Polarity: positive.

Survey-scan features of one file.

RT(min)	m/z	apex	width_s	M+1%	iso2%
6.47	355.079	2.9e5	13	-	-
6.47	173.030	2.5e5	54	-	-
6.47	210.061	2.3e5	22	-	-
6.47	265.933	2.0e5	32	-	-
6.47	278.968	1.9e5	50	-	-
6.52	309.937	1.1e6	13	-	-
6.52	286.921	8.0e5	54	-	-
6.52	158.003	5.3e5	35	-	-
6.52	200.972	4.1e5	28	-	-
6.52	353.866	4.0e5	113	-	-
6.52	275.978	4.0e5	76	-	-
6.52	197.992	3.8e5	32	-	-
6.52	207.984	3.0e5	19	-	-
6.52	245.993	3.0e5	50	-	-
6.52	252.954	2.9e5	41	-	-
6.52	272.258	2.5e5	47	-	-
6.52	271.973	1.9e5	35	-	-
6.52	251.185	1.8e5	22	-	-
6.52	214.089	1.8e5	60	-	-
6.57	207.985	1.1e6	13	-	-
6.57	255.232	7.5e5	72	-	-
6.57	271.964	6.6e5	22	-	-
6.57	209.981	4.8e5	85	-	-
6.57	183.988	4.3e5	50	-	-
6.57	249.970	4.0e5	38	-	-
6.57	154.990	3.4e5	85	-	-
6.57	269.211	2.7e5	95	-	-
6.57	232.967	2.6e5	38	-	-
6.57	253.954	2.2e5	60	-	-
6.57	238.928	2.2e5	41	-	-
6.57	218.928	2.0e5	28	-	-
6.57	127.476	1.7e5	69	-	-
6.62	186.981	1.1e6	22	-	-
6.62	438.218	9.6e5	274	-	-
6.62	204.967	7.5e5	22	-	-
6.62	286.881	6.9e5	19	-	-
6.62	306.892	5.8e5	132	-	-
6.62	228.007	5.4e5	69	-	-
6.62	262.947	4.1e5	66	-	-
6.62	181.988	3.9e5	32	-	-
6.62	188.978	3.1e5	91	-	-
6.62	257.967	3.0e5	117	-	-
6.62	267.952	2.7e5	57	-	-
6.62	154.989	2.5e5	69	-	-
6.62	200.996	2.4e5	28	-	-
6.62	249.957	1.8e5	25	-	-
6.68	228.985	1.1e6	19	-	-
6.68	309.937	1.1e6	19	-	-
6.68	169.977	1.1e6	54	-	-
6.68	182.985	9.0e5	16	-	-
6.68	199.997	5.6e5	41	-	-
6.68	227.200	3.6e5	22	-	-
6.68	257.928	2.9e5	38	-	-
6.68	275.970	2.6e5	110	-	-
6.68	213.185	2.6e5	28	-	-
6.68	239.935	2.1e5	38	-	-
6.68	253.216	2.0e5	25	-	-
6.73	145.472	1.1e6	13	-	-
6.73	466.249	5.1e5	227	-	-
6.73	284.911	5.0e5	38	-	-
6.73	331.029	4.9e5	72	-	-
6.73	241.216	4.0e5	16	-	-
6.73	202.951	3.9e5	19	-	-
6.73	241.884	3.4e5	76	-	-
6.73	327.948	3.3e5	186	-	-
6.73	303.883	2.8e5	88	-	-
6.73	151.035	2.3e5	88	-	-
6.73	243.011	1.8e5	19	-	-
6.78	145.472	1.2e6	25	-	-
6.78	279.159	7.6e5	54	-	-
6.78	118.470	6.0e5	47	-	-
6.78	228.983	5.9e5	72	-	-
6.78	283.263	5.1e5	76	-	-
6.78	201.976	5.0e5	35	-	-
6.78	296.905	4.8e5	47	43	-
6.78	258.886	4.3e5	13	-	-
6.78	262.987	3.9e5	44	-	-
6.78	194.030	3.8e5	16	-	-
6.78	301.888	3.4e5	208	-	-
6.78	214.089	2.7e5	63	-	-
6.78	205.097	2.2e5	28	-	-
6.78	255.952	2.0e5	41	-	-
6.78	209.658	1.7e5	107	-	-
6.83	225.987	1.2e6	19	-	-
6.83	186.981	1.1e6	44	-	-
6.83	271.964	7.0e5	16	-	-
6.83	184.961	5.0e5	91	-	-
6.83	285.962	4.5e5	54	-	-
6.83	202.078	3.7e5	41	-	-
6.83	200.972	3.6e5	38	-	-
6.83	269.247	3.5e5	57	-	-
6.83	252.954	3.0e5	25	-	-
6.83	255.949	2.9e5	167	-	-
6.83	250.960	2.3e5	98	-	-
6.83	265.933	2.1e5	63	-	-
6.83	421.251	2.1e5	28	-	-
6.83	395.220	2.0e5	16	-	-
6.83	228.980	2.0e5	54	-	-
6.89	207.985	1.3e6	35	-	-
6.89	226.012	1.2e6	72	-	-
6.89	391.284	1.2e6	41	31	-
6.89	331.885	7.9e5	47	-	-
6.89	232.980	4.7e5	22	-	-
6.89	202.951	4.0e5	22	-	-
6.89	207.159	2.4e5	38	-	-
6.89	199.975	2.2e5	57	-	-
6.89	287.980	2.0e5	57	-	-
6.89	191.941	1.9e5	22	-	-
6.89	138.983	1.6e5	44	-	-
6.89	100.655	1.5e5	50	-	-
6.94	145.470	1.1e6	9	-	-
6.94	113.992	1.0e6	44	-	-
6.94	397.191	8.9e5	170	-	-
6.94	286.881	8.0e5	28	-	-
6.94	197.992	4.7e5	32	-	-
6.94	249.970	4.3e5	35	-	-
6.94	189.980	3.4e5	47	-	-
6.94	267.952	3.3e5	16	-	-
6.94	253.965	2.9e5	129	-	-
6.94	211.004	2.2e5	22	-	-
6.94	223.907	2.0e5	13	-	-
6.94	279.945	1.7e5	35	-	-
6.94	268.965	1.6e5	25	-	-
6.99	257.968	1.2e6	28	-	-
6.99	284.911	4.9e5	16	-	-
6.99	186.058	4.4e5	44	-	-
6.99	199.996	4.4e5	28	-	-
6.99	195.993	4.2e5	28	-	-
6.99	232.967	3.5e5	22	-	-
6.99	154.990	3.4e5	63	-	-
6.99	241.884	3.0e5	54	-	-
6.99	200.996	2.9e5	22	-	-
6.99	203.983	2.9e5	82	-	-
6.99	235.180	2.9e5	25	-	-
6.99	213.983	2.6e5	32	-	-
6.99	203.971	2.5e5	28	-	-
6.99	167.013	2.4e5	44	-	-
6.99	139.988	2.4e5	32	-	-
6.99	215.983	2.3e5	44	-	-
6.99	299.258	2.2e5	25	-	-
6.99	242.982	2.0e5	60	-	-
7.04	237.938	6.4e5	63	-	-
7.04	201.976	4.9e5	57	-	-
7.04	145.469	3.5e5	22	-	-
7.04	202.987	3.5e5	47	-	-
7.04	439.221	3.3e5	113	-	-
7.04	280.915	3.1e5	186	-	-
7.04	195.912	2.8e5	50	-	-
7.04	262.938	2.8e5	35	-	-
7.04	332.886	2.8e5	101	-	-
7.04	257.928	2.0e5	19	-	-
7.10	266.243	1.0e6	16	-	-
7.10	214.003	5.1e5	16	-	-
7.10	225.996	4.3e5	38	-	-
7.10	332.978	3.7e5	54	-	-
7.10	327.948	3.4e5	57	-	-
7.10	191.978	2.6e5	50	-	-
7.10	218.011	2.3e5	32	-	-
7.15	204.967	9.6e5	47	-	-
7.15	158.003	6.4e5	22	-	-
7.15	278.968	3.3e5	79	-	-
7.15	297.279	2.3e5	88	-	-
7.20	501.114	3.5e5	16	-	-
7.20	434.335	3.2e5	19	-	-
7.26	225.987	1.3e6	16	-	-
7.26	158.961	8.2e5	13	-	-
7.26	331.029	5.1e5	47	-	-
7.26	180.990	3.4e5	47	-	-
7.26	173.030	3.0e5	72	-	-
7.26	217.105	2.8e5	72	-	-
7.26	202.987	2.5e5	54	-	-
7.26	208.944	2.4e5	57	-	-
7.31	217.003	1.1e6	38	-	-
7.31	309.937	1.0e6	28	-	-
7.31	286.921	6.6e5	38	-	-
7.31	271.964	6.6e5	28	-	-
7.31	214.003	5.0e5	16	-	-
7.31	183.988	4.1e5	19	-	-
7.31	241.216	3.5e5	19	-	-
7.31	196.017	3.0e5	44	-	-
7.31	291.951	2.7e5	57	-	-
7.31	410.186	2.6e5	16	-	-
7.31	286.906	2.6e5	95	-	-
7.31	185.989	2.6e5	101	-	-
7.31	311.294	2.1e5	72	-	-
7.36	331.885	8.3e5	28	-	-
7.36	234.943	6.6e5	35	-	-
7.36	284.911	4.3e5	35	-	-
7.36	310.936	3.6e5	32	-	-
7.36	209.660	2.8e5	47	-	-
7.36	199.975	2.4e5	50	-	-
7.36	215.125	2.2e5	82	-	-
7.36	156.990	1.8e5	22	-	-
7.41	225.987	1.1e6	13	-	-
7.41	251.562	9.7e5	9	17	-
7.41	113.992	9.2e5	32	-	-
7.41	207.985	8.9e5	13	-	-
7.41	230.982	5.5e5	28	-	-
7.41	189.980	5.3e5	35	-	-
7.41	201.983	4.1e5	66	-	-
7.41	275.978	3.9e5	79	-	-
7.41	202.951	3.0e5	32	-	-
7.41	279.909	2.5e5	107	-	-
7.41	196.017	2.3e5	41	-	-
7.41	203.971	2.2e5	47	-	-
7.41	421.251	2.2e5	25	-	-
7.41	301.141	1.6e5	25	-	-
7.41	230.946	1.6e5	25	-	-
7.47	235.980	1.2e6	54	-	-
7.47	252.059	1.1e6	16	-	-
7.47	279.159	7.9e5	47	27	-
7.47	158.961	6.1e5	19	-	-
7.47	191.978	5.0e5	25	-	-
7.47	389.863	2.2e5	19	-	-
7.47	125.531	2.2e5	19	-	-
7.47	359.880	2.1e5	28	-	-
7.47	223.064	1.9e5	91	-	-
7.47	234.018	1.9e5	22	-	-
7.47	145.930	1.5e5	25	-	-
7.52	241.216	3.9e5	50	-	-
7.52	300.290	2.9e5	60	-	-
7.52	262.987	2.9e5	32	-	-
7.52	257.928	2.6e5	107	-	-
7.52	198.001	2.1e5	123	-	-
7.57	169.977	1.3e6	88	-	-
7.57	257.968	1.1e6	25	-	-
7.57	391.284	9.9e5	72	-	-
7.57	189.980	7.8e5	28	-	-
7.57	199.997	5.5e5	32	-	-
7.57	187.959	5.2e5	47	-	-
7.57	238.935	5.0e5	22	-	-
7.57	232.980	4.4e5	101	-	-
7.57	465.184	4.0e5	183	-	-
7.57	200.996	2.7e5	32	-	-
7.57	203.983	2.1e5	32	-	-
7.57	271.973	2.0e5	41	-	-
7.57	138.984	1.7e5	22	-	-
7.57	244.998	1.5e5	25	-	-
7.57	280.915	1.5e5	16	-	-
7.62	234.943	7.6e5	16	-	-
7.62	400.019	5.7e5	16	-	-
7.62	237.941	5.2e5	88	-	-
7.62	249.970	4.3e5	41	-	-
7.62	207.159	2.2e5	22	-	-
7.62	193.029	2.0e5	60	-	-
7.68	207.985	1.2e6	19	-	-
7.68	226.012	9.6e5	32	-	-
7.68	256.175	5.3e5	13	-	-
7.68	195.993	5.2e5	32	-	-
7.68	186.058	3.3e5	41	-	-
7.68	199.975	3.1e5	69	-	-
7.68	277.961	2.0e5	57	-	-
7.68	215.983	2.0e5	28	-	-
7.73	261.131	8.1e5	13	-	-
7.73	417.086	7.9e5	13	-	-
7.73	311.886	6.1e5	47	-	-
7.73	118.470	5.4e5	19	-	-
7.73	418.086	4.7e5	16	-	-
7.73	232.967	3.9e5	57	-	-
7.73	245.993	3.2e5	72	-	-
7.73	214.090	3.0e5	101	-	-
7.73	234.018	2.6e5	13	-	-
7.78	225.987	1.1e6	32	-	-
7.78	237.938	6.2e5	44	-	-
7.78	203.112	5.4e5	13	-	-
7.78	227.201	3.0e5	91	-	-
7.78	235.026	2.5e5	44	-	-
7.78	332.886	2.5e5	101	-	-
7.78	386.248	2.0e5	38	-	-
7.78	167.013	1.9e5	85	-	-
7.78	202.996	1.3e5	32	-	-
7.83	207.985	1.2e6	25	-	-
7.83	225.996	4.9e5	47	-	-
7.83	331.029	4.1e5	22	-	-
7.83	421.322	3.3e5	54	-	-
7.83	234.952	2.5e5	60	-	-
7.83	171.993	2.3e5	41	-	-
7.89	257.968	1.1e6	19	-	-
7.89	186.981	8.5e5	32	-	-
7.89	191.978	6.9e5	25	-	-
7.89	209.981	5.4e5	41	-	-
7.89	154.990	4.8e5	50	-	-
7.89	238.935	4.0e5	19	-	-
7.89	249.970	3.5e5	38	-	-
7.89	202.951	2.9e5	47	-	-
7.89	209.660	2.6e5	54	-	-
7.89	181.014	2.6e5	50	-	-
7.89	208.944	2.4e5	47	-	-
7.89	265.935	1.8e5	28	-	-
7.94	145.460	1.1e6	25	-	-
7.94	284.044	5.5e5	19	-	-
7.94	255.232	5.4e5	22	-	-
7.94	180.990	4.3e5	60	-	-
7.94	234.018	3.5e5	38	-	-
7.94	352.908	3.3e5	129	-	-
7.94	202.078	3.2e5	32	-	-
7.94	275.970	3.1e5	57	-	-
7.94	269.211	2.6e5	35	-	-
7.94	139.988	2.4e5	25	-	-
7.94	329.927	2.1e5	85	-	-
7.94	299.258	2.0e5	32	-	-
7.99	266.244	1.1e6	47	-	-
7.99	204.967	7.3e5	38	-	-
7.99	189.980	7.3e5	41	-	-
7.99	286.881	7.0e5	57	-	-
7.99	184.961	6.0e5	35	-	-
7.99	296.905	4.2e5	104	-	-
7.99	197.993	4.1e5	72	-	-
7.99	201.976	3.9e5	47	-	-
7.99	200.996	3.2e5	41	-	-
7.99	447.173	2.7e5	41	-	-
7.99	199.996	2.5e5	69	-	-
7.99	395.220	2.4e5	38	-	-
8.04	230.982	8.4e5	28	-	-
8.04	234.943	7.2e5	60	-	-
8.04	286.921	6.2e5	25	-	-
8.04	195.993	5.1e5	32	-	-
8.04	173.030	4.6e5	44	-	-
8.04	183.988	3.8e5	54	-	-
8.04	215.125	2.9e5	41	-	-
8.04	434.335	2.5e5	60	-	-
8.04	244.973	2.1e5	38	-	-
8.04	415.202	2.0e5	41	-	-
8.10	169.977	1.3e6	38	-	-
8.10	113.992	9.4e5	76	-	-
8.10	311.886	6.9e5	19	-	-
8.10	214.003	4.3e5	50	-	-
8.10	191.941	2.0e5	35	-	-
8.15	158.961	8.0e5	44	-	-
8.15	261.131	2.6e5	22	-	-
8.15	181.988	2.6e5	95	-	-
8.15	234.947	2.5e5	113	-	-
8.20	325.113	5.8e5	44	-	-
8.20	196.017	3.2e5	32	-	-
8.20	200.033	2.9e5	66	-	-
8.20	286.906	2.9e5	47	-	-
8.20	289.905	2.3e5	47	-	-
8.20	285.066	2.2e5	32	-	-
8.20	213.983	1.9e5	22	-	-
8.25	309.937	9.6e5	69	-	-
8.25	191.978	7.1e5	32	-	-
8.25	255.232	5.7e5	22	-	-
8.25	271.964	5.6e5	82	-	-
8.25	241.216	3.8e5	47	-	-
8.25	283.910	3.6e5	180	-	-
8.25	291.951	3.1e5	50	-	-
8.25	200.972	2.6e5	35	-	-
8.25	113.964	2.4e5	57	-	-
8.25	262.938	2.0e5	28	-	-
8.25	224.989	1.9e5	41	-	-
8.25	145.930	1.4e5	28	-	-
8.31	189.980	9.7e5	22	-	-
8.31	226.012	8.6e5	25	-	-
8.31	286.881	7.1e5	66	-	-
8.31	306.892	4.6e5	79	-	-
8.31	313.884	3.5e5	107	-	-
8.31	211.004	3.4e5	117	-	-
8.31	176.013	2.3e5	22	-	-
8.31	139.988	1.8e5	44	-	-
8.31	182.190	1.7e5	35	-	-
8.31	215.982	1.6e5	19	-	-
8.36	331.885	9.1e5	32	-	-
8.36	141.958	5.3e5	110	-	-
8.36	332.893	4.3e5	164	-	-
8.36	200.991	2.9e5	25	-	-
8.36	202.987	2.5e5	79	-	-
8.36	302.896	2.3e5	13	-	-
8.36	279.945	2.2e5	25	-	-
8.41	266.244	1.0e6	50	-	-
8.41	225.996	5.8e5	41	-	-
8.41	249.970	4.8e5	22	-	-
8.41	327.948	4.1e5	129	-	-
8.41	225.987	4.0e5	41	-	-
8.41	354.070	3.9e5	16	-	-
8.41	258.886	3.2e5	72	-	-
8.41	278.965	3.0e5	214	-	-
8.41	250.960	2.3e5	60	-	-
8.41	238.943	2.1e5	22	-	-
8.46	284.911	6.0e5	63	-	-
8.46	285.962	4.1e5	69	-	-
8.46	186.058	3.1e5	44	-	-
8.46	201.110	2.0e5	41	-	-
8.46	207.159	1.7e5	19	-	-
8.52	207.985	1.1e6	38	-	-
8.52	428.116	6.7e5	16	-	-
8.52	279.159	5.9e5	28	-	-
8.52	154.990	4.5e5	66	-	-
8.52	238.935	4.4e5	44	-	-
8.52	245.993	4.2e5	32	-	-
8.52	275.970	3.6e5	82	-	-
8.52	304.175	2.0e5	44	-	-
8.52	193.029	1.6e5	22	-	-
8.57	300.202	1.0e6	19	-	-
8.57	223.988	9.2e5	28	-	-
8.57	283.175	8.7e5	19	-	-
8.57	237.939	6.8e5	22	-	-
8.57	305.157	6.4e5	22	-	-
8.57	232.967	3.2e5	50	-	-
8.57	319.861	2.6e5	22	-	-
8.57	173.030	2.0e5	25	-	-
